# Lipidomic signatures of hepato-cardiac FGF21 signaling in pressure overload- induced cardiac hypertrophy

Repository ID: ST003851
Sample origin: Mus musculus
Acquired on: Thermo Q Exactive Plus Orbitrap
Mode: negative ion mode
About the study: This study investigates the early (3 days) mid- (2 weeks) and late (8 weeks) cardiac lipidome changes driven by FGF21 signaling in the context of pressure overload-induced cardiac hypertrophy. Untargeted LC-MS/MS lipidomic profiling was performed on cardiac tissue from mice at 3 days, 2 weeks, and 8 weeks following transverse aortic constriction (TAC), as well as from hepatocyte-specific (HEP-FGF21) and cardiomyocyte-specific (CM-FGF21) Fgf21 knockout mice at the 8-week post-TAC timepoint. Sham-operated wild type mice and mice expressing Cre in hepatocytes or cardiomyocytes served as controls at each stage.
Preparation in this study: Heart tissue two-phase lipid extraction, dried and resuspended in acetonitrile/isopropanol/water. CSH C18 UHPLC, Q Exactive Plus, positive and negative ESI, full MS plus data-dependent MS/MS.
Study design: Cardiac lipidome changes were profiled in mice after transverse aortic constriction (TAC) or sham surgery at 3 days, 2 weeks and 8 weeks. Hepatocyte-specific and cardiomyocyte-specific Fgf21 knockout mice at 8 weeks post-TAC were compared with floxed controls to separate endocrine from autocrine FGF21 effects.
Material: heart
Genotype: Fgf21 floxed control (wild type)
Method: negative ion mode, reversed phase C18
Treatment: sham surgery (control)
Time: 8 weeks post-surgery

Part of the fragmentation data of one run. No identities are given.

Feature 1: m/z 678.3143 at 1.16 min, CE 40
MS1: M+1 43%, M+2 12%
76.0618,2
99.9243,2
100.9321,4
114.8477,2
115.9194,100
157.8287,1
158.9745,24
203.8139,2
242.9499,2
522.2532,2

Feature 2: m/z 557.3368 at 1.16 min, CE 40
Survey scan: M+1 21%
61.9868,8
78.9573,7
79.9558,14
81.9491,5
83.0490,5
96.9587,77
124.9975,4
498.5541,6
506.7827,5
557.3367,100

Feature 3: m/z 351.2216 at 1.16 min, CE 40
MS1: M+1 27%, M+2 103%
79.9558,8
80.9639,1
94.9794,1
95.9509,3
96.9587,75
122.9745,2
351.2221,100

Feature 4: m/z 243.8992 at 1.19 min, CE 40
58.2419,26
61.9868,100
69.1475,92
73.3079,31
198.1942,42

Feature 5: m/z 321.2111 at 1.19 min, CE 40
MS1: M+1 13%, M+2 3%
78.9576,3
79.9558,2
96.9587,100
321.2109,91

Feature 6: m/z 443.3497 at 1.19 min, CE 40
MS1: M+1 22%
75.0072,8
102.0546,100
125.0958,7
199.1690,11
285.2520,6
291.2657,6
339.3374,13
403.1651,6

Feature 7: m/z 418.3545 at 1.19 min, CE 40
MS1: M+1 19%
59.0490,32
68.9432,100
79.9560,38
162.1916,29
289.0542,41
289.2185,37
330.1551,53
337.1204,41

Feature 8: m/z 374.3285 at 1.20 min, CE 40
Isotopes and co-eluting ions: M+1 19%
61.8888,30
69.0144,100
75.0133,32
99.9244,64
115.9192,52
129.8489,34
232.0833,33
272.1297,54

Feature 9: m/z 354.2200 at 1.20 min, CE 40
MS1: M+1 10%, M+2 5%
178.0948,2
183.0113,23
184.0150,16
240.0795,2
275.7483,2
354.2199,100

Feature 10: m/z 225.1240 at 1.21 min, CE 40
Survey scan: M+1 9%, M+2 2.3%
68.9942,5
73.0069,3
90.9981,4
92.9945,10
99.9248,6
105.0054,5
148.8893,5
148.8995,31
154.0388,4
163.8870,17
164.8946,49
164.9952,4
176.9963,6
182.1180,39
184.9851,7
192.8895,11
204.9891,38
205.0067,6
211.8025,5
216.9543,4
220.8031,4
225.1249,100

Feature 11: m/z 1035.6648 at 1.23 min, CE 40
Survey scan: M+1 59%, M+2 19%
78.9576,15
98.9210,3
133.9997,2
152.9953,3
168.0422,4
171.9451,3
197.8199,2
216.9215,3
224.0703,11
242.0793,3
255.2333,100
480.3096,97
481.2585,3
527.3702,3
540.3354,6

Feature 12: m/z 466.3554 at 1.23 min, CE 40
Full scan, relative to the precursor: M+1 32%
110.8697,44
118.0512,37
128.0957,40
267.2333,53
268.2386,75
269.2395,100

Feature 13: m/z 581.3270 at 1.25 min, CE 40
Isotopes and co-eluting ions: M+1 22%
51.9540,7
61.9866,8
115.9194,100
158.9750,25
260.0985,7

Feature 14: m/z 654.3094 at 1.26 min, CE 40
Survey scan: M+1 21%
69.9484,6
79.9461,5
94.0607,5
115.9195,100
130.9827,8
158.9751,38

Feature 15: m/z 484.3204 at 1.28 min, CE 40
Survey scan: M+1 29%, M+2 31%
61.9869,93
76.0389,75
83.0326,69
96.9584,100
143.1529,69
215.1798,75
276.8778,85
396.0298,90
415.6515,97

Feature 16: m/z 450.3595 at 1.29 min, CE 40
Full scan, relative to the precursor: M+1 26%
51.0921,22
58.2390,24
60.4718,22
68.7247,100
68.7288,40
80.4954,22
96.5115,33
137.6771,19
142.3473,21
241.7939,22
312.0523,26
337.1674,25

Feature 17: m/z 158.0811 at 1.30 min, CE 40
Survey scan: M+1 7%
58.0284,18
68.0492,1
98.0599,4
99.9244,3
100.9322,4
102.9874,3
112.0752,1
113.9249,1
114.0911,5
115.9194,100
116.0704,22
116.9272,4
130.9819,3
140.0704,6
141.8894,4
142.8902,2
158.0812,9

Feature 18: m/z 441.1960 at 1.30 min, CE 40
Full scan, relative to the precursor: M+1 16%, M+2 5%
65.0381,1
96.9589,3
98.9545,3
105.9823,1
188.9750,2
193.0532,1
240.0023,1
259.0834,3
303.0562,2
371.1185,14
373.1357,1
384.9008,1
389.1309,1
423.1849,10
439.1795,3
441.1963,100

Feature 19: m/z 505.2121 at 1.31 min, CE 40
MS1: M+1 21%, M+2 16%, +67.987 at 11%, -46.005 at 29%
116.9269,6
144.9165,6
441.1956,100
487.1809,6

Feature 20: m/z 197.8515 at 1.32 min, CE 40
57.7597,31
68.9314,100
103.1940,27
118.3779,29
144.2393,30

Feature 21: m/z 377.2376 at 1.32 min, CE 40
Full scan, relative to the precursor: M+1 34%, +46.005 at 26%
79.9558,100
94.0813,15
101.0498,18
205.0098,19
345.0658,24
377.2388,69

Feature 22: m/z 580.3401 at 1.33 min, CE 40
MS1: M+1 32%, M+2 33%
196.8485,18
210.0471,18
220.1467,25
221.1555,34
580.3390,100

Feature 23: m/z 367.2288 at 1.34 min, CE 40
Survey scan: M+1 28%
104.1438,3
146.0270,2
175.0353,2
177.0914,60
177.1275,71
241.2869,3
367.2296,100

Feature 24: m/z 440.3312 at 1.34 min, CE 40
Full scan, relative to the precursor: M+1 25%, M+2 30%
58.0409,75
79.0098,84
107.9061,84
135.9752,83
191.0669,89
263.1485,75
320.7534,100
395.8420,91

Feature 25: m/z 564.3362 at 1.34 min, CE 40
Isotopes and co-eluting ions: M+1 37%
99.9245,3
115.9194,100
116.9270,3
158.9745,29
246.8783,4
279.2322,4

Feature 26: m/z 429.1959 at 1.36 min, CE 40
81.0329,11
83.0488,46
139.8862,3
142.1110,3
145.0497,7
177.1540,3
201.0756,5
219.0873,3
227.2018,12
334.8979,3
359.1187,8
371.1187,7
429.1958,100

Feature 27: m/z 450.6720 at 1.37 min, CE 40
53.7699,16
61.5862,16
68.6403,100
119.2904,17
131.2309,17
159.0638,17
376.3781,18

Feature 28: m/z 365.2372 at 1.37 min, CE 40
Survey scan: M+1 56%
79.9557,7
95.9509,2
96.9587,71
122.9739,3
228.9893,1
365.2378,100

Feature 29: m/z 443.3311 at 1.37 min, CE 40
52.4864,77
65.9072,61
74.8940,72
90.6890,75
139.4396,83
299.6036,100
353.4765,82
382.6244,89

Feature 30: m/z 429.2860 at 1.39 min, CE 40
81.0331,26
83.0488,100
90.0906,3
101.0595,7
127.0392,4
145.0497,15
201.0770,8
219.0877,6
227.2021,29
295.9376,4
402.7597,6

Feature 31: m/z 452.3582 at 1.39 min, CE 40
255.2334,100
263.7850,55
268.9018,71
300.9234,61
316.2291,67

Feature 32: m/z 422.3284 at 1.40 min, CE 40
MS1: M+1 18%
70.5135,100
84.7127,65
91.3245,56
146.5048,60
149.3466,60
163.2252,68
167.7343,55
200.1691,61
246.1371,58
262.2641,67

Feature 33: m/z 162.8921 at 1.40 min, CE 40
69.0079,6
91.0177,3
92.9942,17
94.9925,4
118.9917,4
119.0490,4
124.9474,1
142.9915,8
145.8896,6
162.8925,100

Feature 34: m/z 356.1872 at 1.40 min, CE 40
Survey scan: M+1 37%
128.8300,1
133.0646,2
147.0381,1
149.0602,1
149.0961,47
164.0830,3
178.0496,3
194.0817,56
338.1768,2
356.1880,100

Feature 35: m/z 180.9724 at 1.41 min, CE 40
68.9941,6
92.9923,79
94.9923,3
132.9898,4
136.9825,100
140.9953,3
160.9851,3
161.0014,6
163.8865,7
180.9727,13

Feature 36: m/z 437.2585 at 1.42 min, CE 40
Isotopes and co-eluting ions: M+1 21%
74.0208,3
78.9575,10
96.9587,29
152.9854,41
203.0106,3
283.2642,100
354.2015,4
406.4215,4
437.2592,69

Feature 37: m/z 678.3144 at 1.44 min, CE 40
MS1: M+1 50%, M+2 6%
83.0965,1
99.9242,2
100.9322,2
115.9194,100
116.9275,3
132.9229,2
158.9745,25
212.9663,1
227.9014,2
585.9618,2
591.8873,2

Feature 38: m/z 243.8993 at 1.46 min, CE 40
61.9869,100
99.9244,8
100.9244,5
115.9195,3
119.9226,2
151.9124,2
158.8921,1
159.8929,23
197.9059,22
199.8512,2
200.8507,13
243.9000,19

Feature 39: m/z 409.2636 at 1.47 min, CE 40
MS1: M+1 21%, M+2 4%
79.9559,12
94.9797,1
96.9587,68
104.8988,1
122.9745,3
188.2257,1
200.8415,1
247.9608,2
328.9796,2
388.7600,2
409.2642,100

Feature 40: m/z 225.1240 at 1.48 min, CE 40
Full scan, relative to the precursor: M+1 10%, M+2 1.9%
61.9868,100
62.8844,2
69.9918,4
72.8745,2
92.9945,5
111.0047,3
113.0348,2
128.9942,3
142.9915,3
148.8995,36
163.8867,18
164.8946,46
164.9967,3
166.0882,2
176.9966,3
182.1175,14
184.9861,3
185.0029,2
192.8901,6
193.1271,2
204.9895,18
205.0068,3
225.1248,45

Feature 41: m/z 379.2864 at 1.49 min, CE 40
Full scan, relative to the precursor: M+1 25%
173.0177,8
277.0865,7
335.2961,79
379.2867,100

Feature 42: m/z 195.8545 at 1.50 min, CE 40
61.9869,100
163.8889,3
195.8543,4

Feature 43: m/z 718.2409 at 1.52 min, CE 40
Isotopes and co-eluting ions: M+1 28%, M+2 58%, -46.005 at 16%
61.9869,76
126.0862,72
206.0009,81
344.9611,100
604.6144,98
636.1705,78
672.7549,74

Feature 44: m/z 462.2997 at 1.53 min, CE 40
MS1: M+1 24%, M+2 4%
61.9869,2
78.9575,100
81.0529,1
121.9998,3
140.0108,21
152.9943,3
196.0374,24
265.2541,10
401.2461,2
462.2992,90

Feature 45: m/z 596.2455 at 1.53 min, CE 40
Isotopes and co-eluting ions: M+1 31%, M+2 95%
69.2682,38
84.7867,13
93.8011,12
170.9610,100
329.2166,13

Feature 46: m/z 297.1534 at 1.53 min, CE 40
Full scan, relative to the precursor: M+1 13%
56.0285,1
62.9625,1
68.9942,1
112.8559,1
119.0488,1
183.0114,44
184.0200,3
197.0274,5
216.0095,2
216.9908,2
228.9895,2
256.9826,2
276.9896,1
297.1529,100

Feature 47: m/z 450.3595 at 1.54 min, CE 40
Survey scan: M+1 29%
173.1463,99
273.1675,93
371.8447,100
398.6673,95

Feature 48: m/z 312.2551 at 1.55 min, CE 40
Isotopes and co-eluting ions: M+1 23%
58.0283,4
74.0232,100
90.9722,2
91.0280,2
102.0567,2
183.0117,12
184.0142,12
250.2538,3
268.2639,4
280.9561,2
312.2544,58

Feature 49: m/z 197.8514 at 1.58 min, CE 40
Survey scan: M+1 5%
61.9868,100
97.9301,2
99.9245,2

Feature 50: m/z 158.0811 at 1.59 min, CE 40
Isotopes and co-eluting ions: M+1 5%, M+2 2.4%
58.0283,17
98.0595,4
99.9245,4
100.9322,3
102.9875,2
112.0752,1
113.9253,1
114.0912,7
115.9194,100
116.0703,21
116.9270,4
130.9823,2
132.9221,1
140.0708,6
141.8892,5
142.8897,2
158.0814,10

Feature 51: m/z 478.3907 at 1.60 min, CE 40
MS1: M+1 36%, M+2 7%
95.0880,70
115.9196,89
146.9132,87
283.0825,88
359.4312,73
407.8780,90
472.8684,100
